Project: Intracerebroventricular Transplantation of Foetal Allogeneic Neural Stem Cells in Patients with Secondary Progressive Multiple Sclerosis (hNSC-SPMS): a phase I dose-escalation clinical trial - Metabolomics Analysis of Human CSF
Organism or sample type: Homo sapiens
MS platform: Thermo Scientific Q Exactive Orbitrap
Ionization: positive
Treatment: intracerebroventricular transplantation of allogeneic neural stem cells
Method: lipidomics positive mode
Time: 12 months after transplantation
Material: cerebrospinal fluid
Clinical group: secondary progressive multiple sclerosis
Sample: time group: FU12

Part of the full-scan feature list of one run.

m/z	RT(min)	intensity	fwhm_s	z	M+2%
133.0133	1.92	2.4e5	6	-	-
252.0346	1.92	2.2e5	12	-	-
192.9798	1.92	2.1e5	7	-	-
287.0964	1.92	2.0e5	11	-	-
153.0032	1.92	2.0e5	7	-	-
308.0255	1.92	1.9e5	13	-	-
177.1255	1.92	1.9e5	7	-	-
147.0624	1.92	1.6e5	13	-	-
361.1157	1.92	1.6e5	6	-	-
134.6396	1.92	1.4e5	9	-	-
463.4057	1.92	1.3e5	9	-	-
194.0297	1.92	1.3e5	7	-	-
193.0500	1.92	1.3e5	7	-	-
265.0191	1.92	1.3e5	9	-	-
235.1176	1.92	1.2e5	7	-	-
268.0889	1.92	1.1e5	10	-	-
345.1010	1.92	1.1e5	12	-	-
269.9773	1.92	1.1e5	10	-	-
327.0565	1.92	1.1e5	20	-	-
526.4314	1.92	1.1e5	21	-	-
178.4758	1.92	1.1e5	7	-	-
290.0578	1.92	1.0e5	7	-	-
538.1963	1.92	1.0e5	7	-	-
482.4040	1.92	1.0e5	17	-	-
176.9842	1.92	9.1e4	9	-	-
286.0088	1.92	8.7e4	28	-	-
401.1665	1.92	8.7e4	9	-	-
206.0445	1.92	8.6e4	6	-	-
194.0702	1.92	8.2e4	7	-	-
273.0446	1.92	7.3e4	9	-	-
195.1225	1.92	7.1e4	39	-	-
211.9899	1.92	6.6e4	7	-	-
291.0557	1.92	6.5e4	5	-	-
187.1439	1.92	4.9e4	6	-	-
522.2041	1.94	2.0e5	7	-	-
542.1217	1.94	2.0e5	6	-	-
181.0709	1.94	1.4e5	6	-	-
725.1214	1.94	1.2e5	5	-	-
295.1750	1.94	1.1e5	6	-	-
536.2196	1.94	7.7e4	6	-	-
596.1356	1.94	7.7e4	11	-	-
168.1017	1.94	6.1e4	23	-	-
146.1538	1.94	5.5e4	15	-	-
709.1471	1.96	2.8e5	5	-	-
438.3784	1.96	1.0e5	11	-	-
352.3196	1.96	6.0e4	15	-	-
561.0972	1.98	2.8e5	5	-	-
487.1654	1.98	2.7e5	5	-	-
547.1178	1.98	2.6e5	6	-	-
605.1778	1.98	2.4e5	5	1	-
326.9644	1.98	2.4e5	6	-	-
360.0272	1.98	2.2e5	7	-	-
382.0435	1.98	2.1e5	11	-	-
507.1562	1.98	1.7e5	5	-	-
361.0248	1.98	1.6e5	14	-	-
635.1274	1.98	1.3e5	5	-	-
616.1203	1.98	1.2e5	11	-	-
357.2999	1.98	1.1e5	10	-	-
433.0467	1.98	9.8e4	10	-	-
341.0018	1.98	8.6e4	6	-	-
344.9764	2.00	1.4e5	5	-	-
491.1252	2.00	1.4e5	7	-	-
324.9854	2.00	1.4e5	13	-	-
166.0514	2.00	5.0e4	9	-	-
589.3270	2.02	2.4e5	10	1	-
471.0596	2.02	1.4e5	5	-	-
531.2744	2.02	1.2e5	9	-	-
412.0932	2.02	5.5e4	10	-	-
244.1026	2.02	5.4e4	10	-	-
595.1364	2.06	1.1e5	10	-	-
496.4202	2.06	7.1e4	7	-	-
563.0902	2.08	1.6e5	10	1	-
524.3713	2.08	1.3e5	7	-	-
310.3101	2.08	9.1e4	6	-	-
225.1593	2.08	5.1e4	11	-	-
452.3940	2.10	8.0e4	9	-	-
392.1092	2.10	7.3e4	5	-	-
274.2733	2.10	5.9e4	11	-	-
341.3051	2.12	7.4e4	9	-	-
724.4072	2.14	2.1e5	7	-	-
780.2094	2.14	1.9e5	4	-	-
659.2877	2.14	1.5e5	6	-	-
820.2359	2.14	1.2e5	6	-	-
819.2360	2.14	1.2e5	7	-	-
297.2782	2.14	9.7e4	9	-	-
336.3257	2.14	9.0e4	17	-	-
139.9875	2.14	4.3e4	9	-	-
449.3360	2.16	2.8e5	15	-	-
371.3028	2.16	2.6e5	11	1	-
287.0964	2.16	2.2e5	6	-	-
267.9979	2.16	1.8e5	6	-	-
478.3877	2.16	1.7e5	7	-	-
554.5435	2.16	1.6e5	11	-	-
619.1399	2.16	1.2e5	6	-	-
620.1383	2.16	1.0e5	5	-	-
301.0656	2.16	1.0e5	5	-	-
269.9773	2.16	7.3e4	13	-	-
173.1285	2.16	7.2e4	92	-	-
208.0268	2.16	6.1e4	7	-	-
221.0843	2.16	5.6e4	15	-	-
166.0514	2.16	4.6e4	5	-	-
610.2380	2.18	1.5e5	11	1	-
339.0380	2.18	1.3e5	27	-	-
563.1649	2.18	1.1e5	12	-	-
612.2164	2.18	9.5e4	9	-	-
285.1244	2.18	8.9e4	10	-	-
286.9886	2.18	8.7e4	11	-	-
265.0179	2.18	8.7e4	11	-	-
332.1189	2.18	7.0e4	11	-	-
269.2470	2.18	3.9e4	11	-	-
656.1936	2.20	1.7e5	4	-	-
507.0649	2.20	1.6e5	9	-	-
370.9076	2.20	1.4e5	10	-	-
598.1366	2.20	1.3e5	4	-	-
555.5403	2.20	1.0e5	11	-	-
429.2519	2.20	6.7e4	10	-	-
283.0393	2.20	6.5e4	9	-	-
148.0649	2.20	5.8e4	9	-	-
655.1951	2.22	1.9e5	6	-	-
187.1438	2.22	6.1e4	10	-	-
209.2011	2.22	5.4e4	54	-	-
686.1880	2.24	1.4e5	5	-	-
644.1874	2.24	1.3e5	6	-	-
545.0799	2.26	1.5e5	10	1	31
163.0602	2.26	1.3e5	5	-	-
142.0347	2.26	5.2e4	6	-	-
522.2040	2.28	2.6e5	5	-	-
238.0778	2.28	2.6e5	6	-	-
498.1671	2.28	2.0e5	6	-	-
239.0757	2.28	1.9e5	6	-	-
181.0709	2.28	1.7e5	7	-	-
709.1449	2.28	1.7e5	9	-	-
228.1954	2.28	1.2e5	34	-	-
311.0974	2.28	9.8e4	6	-	-
321.3151	2.28	6.0e4	6	-	-
689.1618	2.30	2.5e5	5	-	-
521.1170	2.30	1.1e5	9	-	-
360.3233	2.30	9.1e4	7	-	-
711.1423	2.30	8.7e4	10	-	-
416.2148	2.30	4.9e4	24	-	-
947.2349	2.32	2.7e5	5	1	62
606.1795	2.32	2.6e5	6	-	-
382.0435	2.32	2.6e5	6	1	-
567.1165	2.32	2.2e5	7	-	-
344.9762	2.32	2.2e5	6	-	-
432.0681	2.32	2.2e5	10	-	-
561.0977	2.32	2.0e5	9	1	-
433.0467	2.32	1.6e5	6	-	-
627.1614	2.32	1.3e5	6	-	-
343.0137	2.32	1.0e5	15	-	-
361.0067	2.32	7.8e4	11	-	-
583.0817	2.32	7.7e4	11	-	-
139.9876	2.32	4.2e4	10	-	-
360.0270	2.35	2.7e5	7	-	-
361.0246	2.35	2.1e5	7	-	-
342.0164	2.35	2.1e5	10	-	-
491.1248	2.35	1.8e5	7	-	-
695.0937	2.35	1.7e5	9	1	-
419.0849	2.35	1.6e5	10	-	-
475.1848	2.35	1.4e5	7	-	-
607.1746	2.35	1.4e5	6	-	-
433.0827	2.35	1.2e5	12	-	-
415.3408	2.35	9.8e4	7	-	-
526.1377	2.35	9.5e4	6	-	-
450.1646	2.35	7.5e4	9	-	-
655.1021	2.35	7.4e4	10	-	-
342.9969	2.35	7.1e4	5	-	-
449.0795	2.35	6.5e4	9	-	-
341.3050	2.35	6.5e4	19	-	-
392.1081	2.37	7.9e4	10	-	-
243.0708	2.39	2.9e5	7	-	-
698.2726	2.39	1.3e5	7	-	-
286.0992	2.39	7.9e4	10	-	-
781.1881	2.41	1.7e5	6	-	-
210.1059	2.41	4.5e4	24	-	-
244.1031	2.43	5.5e4	65	-	-
310.3102	2.45	1.9e5	9	-	-
779.2105	2.45	1.8e5	5	-	-
381.2972	2.45	1.3e5	5	-	-
820.2382	2.45	9.0e4	5	1	-
337.0749	2.45	3.7e4	26	-	-
262.9816	2.47	5.4e4	52	-	-
596.2229	2.49	2.7e5	8	1	25
507.1565	2.49	1.6e5	8	1	-
589.1209	2.49	1.4e5	6	-	-
619.0966	2.49	8.1e4	6	-	-
563.1643	2.49	7.9e4	6	-	-
655.1674	2.49	7.4e4	6	-	-
583.2058	2.49	7.2e4	10	-	-
536.1647	2.49	5.5e4	13	-	-
329.0068	2.49	4.5e4	28	-	-
562.1280	2.49	4.5e4	9	-	-
171.1128	2.49	4.2e4	77	-	-
673.1962	2.51	2.9e5	5	-	-
579.1050	2.51	2.7e5	11	-	-
716.2278	2.51	2.7e5	8	1	51
491.0345	2.51	1.6e5	6	-	-
579.1955	2.51	1.5e5	6	1	-
447.3464	2.51	1.5e5	9	-	-
507.0660	2.51	1.3e5	8	-	-
652.1028	2.51	1.1e5	5	-	-
581.1020	2.51	1.0e5	10	-	-
700.2501	2.51	7.4e4	8	1	-
336.3258	2.51	5.3e4	14	-	-
187.1442	2.51	3.8e4	76	-	-
563.0740	2.53	2.9e5	8	1	40
850.2501	2.53	2.0e5	5	1	-
429.2399	2.53	1.4e5	11	1	-
436.3418	2.53	1.3e5	10	1	-
651.1013	2.53	1.3e5	5	-	-
891.2761	2.53	1.3e5	4	1	-
261.1482	2.53	1.1e5	9	-	-
492.4045	2.53	6.8e4	11	-	-
840.1548	2.53	6.5e4	10	1	90
695.1375	2.53	6.4e4	9	-	-
639.1609	2.53	6.0e4	6	-	-
454.2923	2.53	5.6e4	6	-	-
495.2695	2.53	5.3e4	10	-	-
190.0498	2.53	5.0e4	8	-	-
195.0874	2.53	3.6e4	17	-	-
332.1192	2.53	3.4e4	26	-	-
126.0915	2.53	2.9e4	54	-	-
185.1286	2.53	2.7e4	79	-	-
685.1861	2.55	2.9e5	6	-	-
686.1862	2.55	2.2e5	6	-	-
687.1843	2.55	1.6e5	8	-	-
651.1439	2.55	1.2e5	5	-	-
772.2908	2.55	9.4e4	8	-	-
259.1902	2.55	8.1e4	6	-	-
803.5425	2.55	5.8e4	6	-	-
913.1961	2.55	3.4e4	6	-	-
302.0576	2.55	2.7e4	26	-	-
695.0949	2.57	1.1e5	5	-	-
464.3727	2.57	4.8e4	11	-	-
853.2270	2.60	6.3e4	4	1	-
508.1899	2.60	5.5e4	15	-	-
852.2245	2.60	4.7e4	6	-	-
894.2544	2.60	3.8e4	9	1	-
893.2563	2.60	3.5e4	9	-	-
729.1870	2.64	6.5e4	5	1	-
277.1760	2.64	1.9e4	21	-	-
389.0152	2.64	1.8e4	20	-	-
360.3235	2.66	2.3e5	8	1	-
669.1538	2.66	1.3e5	6	1	48
632.1923	2.66	1.3e5	31	1	-
647.1647	2.66	1.0e5	5	-	-
321.3153	2.66	9.1e4	8	-	-
670.2425	2.66	7.3e4	5	-	-
312.3259	2.66	5.5e4	10	-	-
396.3947	2.66	3.8e4	9	-	-
344.9849	2.66	2.6e4	23	-	-
186.1489	2.66	2.2e4	47	-	-
230.1751	2.66	2.1e4	27	-	-
781.1884	2.68	1.9e5	6	1	46
741.1947	2.68	4.5e4	5	-	-
368.4250	2.68	4.4e4	17	-	-
419.3154	2.70	1.4e5	12	1	-
797.1608	2.70	4.5e4	5	-	-
441.2967	2.70	2.6e4	9	-	-
325.0232	2.70	1.8e4	10	-	-
780.1898	2.73	1.1e5	9	-	-
271.2267	2.73	2.4e4	79	-	-
477.3686	2.73	2.3e4	8	-	-
155.1179	2.73	2.2e4	30	-	-
285.2424	2.73	1.7e4	18	-	-
614.1641	2.75	2.9e4	16	-	-
366.3732	2.77	1.1e5	13	1	-
803.2066	2.77	6.7e4	8	1	61
745.1529	2.77	5.5e4	12	1	61
433.3314	2.77	4.5e4	9	-	-
767.1352	2.77	3.6e4	8	1	-
273.1673	2.77	3.2e4	34	-	-
399.3465	2.77	2.1e4	13	-	-
522.1850	2.77	1.8e4	9	-	-
227.1127	2.77	1.7e4	9	-	-
432.2368	2.77	1.5e4	10	-	-
598.2001	2.79	2.7e4	21	-	-
716.2289	2.81	2.5e5	7	1	47
850.2507	2.81	2.4e5	5	1	66
757.2554	2.81	1.5e5	7	1	41
473.2648	2.81	5.7e4	62	-	-
203.0932	2.81	2.0e4	9	-	-
447.3469	2.83	1.8e5	10	1	-
912.1964	2.83	5.6e4	9	-	-
953.2231	2.83	5.5e4	8	1	76
913.1973	2.83	5.3e4	8	1	44
505.4001	2.83	4.6e4	9	-	-
521.1836	2.83	4.6e4	40	-	-
340.3576	2.83	3.4e4	5	-	-
469.3289	2.86	3.5e4	8	-	-
468.3898	2.86	2.0e4	16	-	-
425.3628	2.88	2.5e4	8	-	-
208.1334	2.88	1.7e4	34	-	-
685.1855	2.90	5.6e4	7	-	-
459.2855	2.90	2.3e4	26	-	-
474.2683	2.90	2.1e4	25	-	-
168.1132	2.90	1.7e4	20	-	-
703.5748	2.92	5.5e4	7	-	-
707.1691	2.92	4.0e4	7	-	-
597.1352	2.92	3.3e4	8	-	-
655.1940	2.92	3.0e4	7	-	-
461.3620	2.92	2.0e4	5	-	-
721.5067	2.94	2.3e5	7	1	-
664.4570	2.94	9.8e4	7	-	-
750.5580	2.94	6.5e4	7	-	-
221.0872	2.94	4.9e4	47	-	-
185.0858	2.94	4.0e4	53	-	-
667.1767	2.94	2.9e4	9	-	-
496.4207	2.94	1.5e4	9	-	-
758.5693	2.96	7.0e4	7	-	-
782.5688	2.96	6.3e4	7	-	-
227.1060	2.96	2.8e4	43	-	-
519.3436	2.96	2.5e4	26	-	-
242.1237	2.96	2.1e4	18	-	-
852.2297	2.99	4.8e4	5	-	-
394.3463	2.99	4.4e4	8	-	-
303.1139	2.99	3.2e4	34	-	-
206.0275	2.99	2.7e4	31	-	-
894.2568	2.99	2.6e4	5	-	-
305.1100	2.99	2.1e4	39	-	-
183.0114	2.99	2.0e4	33	-	-
186.0857	2.99	1.9e4	22	-	-
187.0565	2.99	1.9e4	27	-	-
512.4160	2.99	1.5e4	17	-	-
303.0777	3.01	7.4e4	38	-	-
342.0713	3.01	6.9e4	37	-	-
142.0350	3.01	5.5e4	57	-	-
221.1599	3.01	3.1e4	40	-	-
195.0541	3.01	2.9e4	52	-	-
327.0952	3.01	2.7e4	33	-	-
166.0515	3.01	2.5e4	26	-	-
198.9891	3.01	2.5e4	38	-	-
358.0493	3.01	1.5e4	13	-	-
344.1042	3.01	1.5e4	9	-	-
140.9858	3.03	4.1e4	52	-	-
176.9831	3.03	3.2e4	59	-	-
222.1239	3.03	2.9e4	55	-	-
328.0909	3.03	2.3e4	26	-	-
218.1752	3.03	1.9e4	21	-	-
282.0135	3.03	1.9e4	16	-	-
760.5849	3.05	1.4e5	7	1	-
263.1343	3.05	8.3e4	50	-	-
162.0666	3.05	1.9e4	21	-	-
246.1372	3.07	1.2e5	48	-	-
223.1211	3.07	3.3e4	55	-	-
244.1145	3.07	2.8e4	38	-	-
319.0916	3.07	2.4e4	21	-	-
325.0233	3.07	2.3e4	18	-	-
300.0243	3.07	2.1e4	9	-	-
462.2937	3.07	1.8e4	10	-	-
399.3466	3.07	1.7e4	12	-	-
221.1235	3.09	2.4e5	62	-	-
345.1246	3.09	2.4e5	39	-	-
199.9992	3.09	1.7e5	61	-	-
361.1021	3.09	1.3e5	38	1	-
326.0937	3.09	8.3e4	35	-	-
158.0127	3.09	7.9e4	55	-	-
237.1010	3.09	5.5e4	55	-	-
367.0703	3.09	5.4e4	34	1	-
139.9880	3.09	5.0e4	50	-	-
222.0051	3.09	2.8e4	43	-	-
304.0788	3.09	2.0e4	31	-	-
302.0584	3.09	1.7e4	12	-	-
177.0435	3.12	1.5e5	50	-	-
199.0013	3.12	1.2e5	65	-	-
219.0302	3.12	1.2e5	53	-	-
241.0360	3.12	6.6e4	39	-	-
260.1535	3.12	6.4e4	47	-	-
183.0616	3.12	5.4e4	48	-	-
179.0765	3.12	5.0e4	50	-	-
200.9967	3.12	4.8e4	71	-	-
218.0324	3.12	4.8e4	55	-	-
158.0490	3.12	4.7e4	48	-	-
260.0808	3.12	4.1e4	44	-	-
201.0973	3.12	4.0e4	40	-	-
205.0858	3.12	4.0e4	140	-	-
184.0569	3.12	3.9e4	46	-	-
199.0756	3.12	3.7e4	50	-	-
202.1289	3.12	3.5e4	40	-	-
158.9725	3.12	3.1e4	51	-	-
180.9785	3.12	2.9e4	31	-	-
322.9900	3.12	2.9e4	47	-	-
160.0168	3.12	2.8e4	63	-	-
222.0925	3.12	2.7e4	33	-	-
141.9834	3.12	2.4e4	51	-	-
161.0408	3.12	2.2e4	30	-	-
246.1438	3.12	2.1e4	23	-	-
305.0750	3.12	2.1e4	29	-	-
227.0563	3.12	2.1e4	12	-	-
361.0774	3.12	1.8e4	25	-	-
226.1092	3.12	1.8e4	18	-	-
263.1453	3.14	1.0e5	46	-	-
301.0449	3.14	5.4e4	40	-	-
244.0607	3.14	2.8e4	44	-	-
321.0802	3.14	2.6e4	29	-	-
266.1449	3.14	2.6e4	34	-	-
284.0466	3.14	2.5e4	31	-	-
205.0671	3.14	2.4e4	33	-	-
237.0647	3.14	2.3e4	23	-	-
377.0797	3.14	2.2e4	34	-	-
